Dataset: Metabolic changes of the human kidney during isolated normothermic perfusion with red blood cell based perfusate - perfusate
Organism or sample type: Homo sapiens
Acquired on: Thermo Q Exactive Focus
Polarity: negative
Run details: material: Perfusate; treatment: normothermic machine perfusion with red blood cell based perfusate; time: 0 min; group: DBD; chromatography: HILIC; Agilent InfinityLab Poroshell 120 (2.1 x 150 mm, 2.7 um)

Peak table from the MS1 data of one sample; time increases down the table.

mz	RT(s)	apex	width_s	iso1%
101.981	100	3.3e4	6	-
186.973	100	3.2e4	17	-
123.988	100	7.6e4	14	-
135.047	100	5.5e4	17	-
125.900	101	5.5e4	6	-
433.103	101	4.3e4	8	-
300.094	101	4.2e4	19	-
196.903	101	3.3e4	3	-
95.980	101	3.2e4	7	-
360.115	101	1.0e5	19	-
127.001	101	2.1e5	21	-
213.784	101	4.3e4	16	-
254.961	101	4.1e4	14	-
125.061	101	3.2e4	4	-
247.892	102	1.3e5	9	-
217.878	102	7.2e4	6	-
244.896	102	6.8e4	7	-
192.856	102	6.6e4	9	-
246.895	102	3.3e4	4	-
111.000	102	3.2e4	16	-
215.781	102	3.5e4	4	-
190.859	102	8.9e4	14	-
343.212	102	3.1e4	8	-
196.853	102	3.1e4	3	-
103.040	103	1.2e5	20	-
224.032	103	5.7e4	3	-
249.892	103	3.6e4	7	-
194.856	103	3.4e4	3	-
156.912	103	3.3e4	5	-
243.135	103	3.2e4	14	-
148.988	103	2.9e4	3	-
305.171	103	4.0e4	5	-
329.269	103	3.5e4	8	-
304.078	103	3.1e4	4	-
346.033	103	2.8e4	10	-
167.837	104	1.8e5	13	-
125.900	104	5.7e4	2	-
136.863	104	1.4e5	15	-
323.057	104	3.4e4	4	-
127.897	104	2.8e4	12	-
